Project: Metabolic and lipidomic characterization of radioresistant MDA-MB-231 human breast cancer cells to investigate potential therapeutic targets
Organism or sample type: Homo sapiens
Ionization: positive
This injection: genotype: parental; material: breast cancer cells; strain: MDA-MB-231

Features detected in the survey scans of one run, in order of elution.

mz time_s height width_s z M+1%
822.0 105 1.9e4 3 - -
508.9 105 1.7e4 1 - -
804.7 105 3.3e4 7 - -
718.5 105 1.9e4 3 - -
615.1 105 1.8e4 3 - -
523.2 105 1.6e4 3 - -
794.7 106 2.2e4 3 - -
778.4 106 1.6e4 1 - -
734.6 106 3.3e4 2 - -
784.6 106 3.3e4 1 - -
817.6 106 2.8e4 2 - -
757.9 106 2.7e4 1 - -
818.1 106 2.6e4 1 - -
593.3 106 2.5e4 4 - -
795.5 106 2.5e4 2 - -
532.3 106 2.5e4 1 - -
625.2 106 2.3e4 1 - -
585.3 106 2.2e4 1 - -
806.5 106 1.9e4 1 - -
775.3 106 1.8e4 1 1 73
748.6 106 1.8e4 2 - -
747.7 106 1.7e4 1 - -
792.4 106 1.7e4 3 - -
562.7 106 1.7e4 1 - -
595.8 106 1.6e4 1 - -
775.9 106 1.6e4 1 1 69
1042.6 106 1.6e4 1 1 63
754.5 106 1.6e4 4 - -
1009.2 106 3.0e4 1 - -
595.5 106 2.6e4 1 - -
576.8 106 2.5e4 5 - -
824.1 106 2.3e4 5 - -
986.0 106 2.2e4 1 - -
759.7 106 2.2e4 4 - -
706.7 106 2.1e4 2 - -
685.1 106 2.1e4 3 1 64
639.4 106 1.9e4 1 - -
576.2 106 1.8e4 1 - -
1071.9 106 1.8e4 1 1 91
504.7 106 1.8e4 1 - -
612.2 106 1.8e4 2 - -
564.4 106 1.7e4 2 - -
686.4 106 1.7e4 4 - -
565.3 106 1.6e4 1 - -
812.8 106 1.7e4 3 - -
1040.4 106 1.6e4 3 1 78
616.0 109 1.6e4 2 - -
632.4 112 1.9e4 3 - -
614.8 112 3.3e4 2 1 43
578.2 112 2.6e4 3 - -
624.5 112 2.5e4 6 - -
608.3 112 2.5e4 1 - -
592.4 112 2.2e4 3 - -
823.0 112 2.1e4 3 - -
531.9 112 2.1e4 2 - -
600.7 112 2.1e4 4 - -
616.8 112 2.0e4 3 - -
630.7 112 2.0e4 3 - -
614.4 112 1.9e4 2 - -
641.1 112 1.9e4 2 - -
590.7 112 1.8e4 5 - -
592.1 112 1.8e4 2 - -
648.9 112 1.8e4 1 - -
1060.8 112 1.9e4 4 - -
792.3 112 1.9e4 6 - -
562.8 112 1.8e4 2 - -
705.8 112 1.7e4 2 - -
848.3 112 1.7e4 3 - -
780.5 112 1.6e4 2 - -
894.4 112 1.6e4 2 - -
985.1 112 3.4e4 4 1 63
1168.3 112 2.5e4 2 1 63
835.2 112 2.5e4 6 1 70
746.3 112 2.3e4 3 - -
1035.3 112 2.3e4 5 - -
1099.5 112 2.2e4 2 - -
790.4 112 2.1e4 1 1 74
1154.9 112 1.9e4 1 1 56
794.2 112 1.8e4 6 1 69
774.1 112 1.7e4 2 - -
610.4 112 2.7e4 1 - -
720.1 112 2.0e4 1 - -
831.3 112 1.8e4 6 - -
805.5 112 1.8e4 1 - -
830.9 112 1.7e4 2 - -
721.1 112 1.7e4 1 - -
805.9 112 1.7e4 2 - -
835.8 112 1.6e4 1 - -
1168.5 112 1.6e4 1 1 100
985.9 112 2.1e4 2 - -
783.2 112 2.1e4 3 - -
843.0 112 2.0e4 2 - -
1129.2 112 1.8e4 1 - -
1015.2 112 1.7e4 2 - -
773.1 112 1.7e4 1 - -
563.8 112 1.6e4 2 - -
575.7 112 1.6e4 3 - -
1027.6 112 1.6e4 1 - -
799.7 112 3.3e4 5 - -
759.6 112 2.9e4 2 - -
